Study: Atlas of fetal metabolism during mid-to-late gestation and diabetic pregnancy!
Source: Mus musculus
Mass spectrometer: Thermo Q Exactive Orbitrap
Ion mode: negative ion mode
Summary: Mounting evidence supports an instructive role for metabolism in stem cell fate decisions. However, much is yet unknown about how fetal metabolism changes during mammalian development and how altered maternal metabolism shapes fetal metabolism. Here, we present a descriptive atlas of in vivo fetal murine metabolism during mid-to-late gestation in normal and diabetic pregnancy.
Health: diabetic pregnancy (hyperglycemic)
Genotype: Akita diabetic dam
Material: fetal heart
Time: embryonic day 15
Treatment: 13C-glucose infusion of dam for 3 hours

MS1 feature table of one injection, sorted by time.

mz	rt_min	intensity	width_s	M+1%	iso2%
132.037	8.31	5.0e4	19	-	-
272.053	8.31	4.6e4	19	-	-
382.099	8.31	3.8e4	16	-	-
320.061	8.31	3.3e4	19	-	-
180.951	8.31	2.8e4	31	-	-
158.081	8.31	2.4e4	19	-	-
72.008	8.31	1.5e4	13	-	-
349.087	8.37	6.5e4	16	-	-
159.029	8.37	5.9e4	29	-	-
174.007	8.37	5.5e4	25	-	-
374.085	8.37	4.5e4	19	-	-
441.078	8.37	4.2e4	16	-	-
631.198	8.37	3.7e4	13	-	-
490.142	8.37	3.3e4	13	-	-
142.050	8.37	3.2e4	53	-	-
215.032	8.37	3.2e4	16	-	-
217.082	8.37	3.0e4	19	-	-
159.065	8.37	2.1e4	442	-	-
329.059	8.42	1.9e5	16	-	-
300.048	8.42	1.9e5	25	16	-
343.117	8.42	1.4e5	19	24	-
131.034	8.42	1.1e5	32	-	-
182.954	8.42	7.5e4	32	-	-
474.145	8.42	7.0e4	22	-	-
448.132	8.42	7.0e4	16	-	-
191.009	8.42	6.6e4	16	-	-
132.008	8.42	6.4e4	22	-	-
337.077	8.42	6.3e4	22	-	-
265.067	8.42	6.0e4	12	-	-
319.077	8.42	5.3e4	22	-	-
392.095	8.42	5.0e4	16	-	-
196.021	8.42	5.0e4	19	-	-
264.040	8.42	4.8e4	26	-	-
305.994	8.42	4.5e4	16	-	-
181.013	8.42	4.2e4	29	-	-
303.023	8.42	4.0e4	12	-	-
132.039	8.42	3.5e4	22	-	-
321.086	8.42	3.5e4	22	-	-
279.026	8.42	3.5e4	19	-	-
426.160	8.42	3.4e4	16	-	-
269.088	8.42	2.7e4	12	-	-
318.058	8.42	2.4e4	19	-	-
385.127	8.42	2.3e4	12	-	-
166.065	8.42	2.1e4	477	-	-
384.077	8.47	1.9e5	19	-	-
346.054	8.47	1.2e5	38	-	-
326.025	8.47	9.8e4	16	-	-
346.038	8.47	8.1e4	16	-	-
364.049	8.47	6.6e4	16	-	-
243.098	8.47	6.5e4	22	-	-
187.987	8.47	6.4e4	16	-	-
620.135	8.47	5.1e4	13	-	-
284.038	8.47	5.0e4	16	-	-
162.039	8.47	4.8e4	38	-	-
309.031	8.47	3.7e4	13	-	-
169.985	8.47	3.5e4	19	-	-
303.014	8.47	3.1e4	13	-	-
402.106	8.47	2.6e4	22	-	-
99.007	8.52	1.5e5	22	-	-
166.013	8.52	1.4e5	45	-	-
390.980	8.52	9.5e4	29	-	-
337.040	8.52	7.4e4	19	-	-
83.012	8.52	6.3e4	38	-	-
382.995	8.52	5.8e4	22	-	-
343.019	8.52	5.6e4	13	-	-
304.060	8.52	5.6e4	19	-	-
364.984	8.52	5.4e4	16	-	-
80.973	8.52	5.2e4	22	-	-
294.992	8.52	4.8e4	32	-	-
147.035	8.52	4.4e4	32	-	-
194.003	8.52	4.2e4	16	-	-
248.983	8.52	4.1e4	16	-	-
208.045	8.52	4.0e4	38	-	-
533.134	8.52	3.4e4	19	-	-
218.030	8.52	3.2e4	69	-	-
186.039	8.52	2.6e4	16	-	-
391.031	8.52	2.4e4	16	-	-
551.144	8.52	2.2e4	16	-	-
205.159	8.52	1.9e4	45	-	-
280.103	8.58	1.2e5	22	-	-
365.047	8.58	8.9e4	13	-	-
409.042	8.58	8.6e4	22	-	-
274.104	8.58	8.0e4	22	-	-
190.988	8.58	6.6e4	22	-	-
372.970	8.58	6.6e4	32	-	-
191.010	8.58	6.3e4	29	-	-
182.971	8.58	6.2e4	29	-	-
355.051	8.58	6.1e4	25	-	-
313.003	8.58	5.8e4	35	-	-
224.022	8.58	5.1e4	19	-	-
149.033	8.58	5.0e4	42	-	-
192.987	8.58	4.7e4	16	-	-
213.001	8.58	4.3e4	22	-	-
129.001	8.58	3.4e4	35	-	-
389.984	8.58	3.2e4	22	-	-
273.001	8.58	3.1e4	13	-	-
408.046	8.58	3.0e4	16	-	-
366.042	8.58	2.8e4	16	-	-
129.023	8.58	2.7e4	19	-	-
129.013	8.58	2.7e4	29	-	-
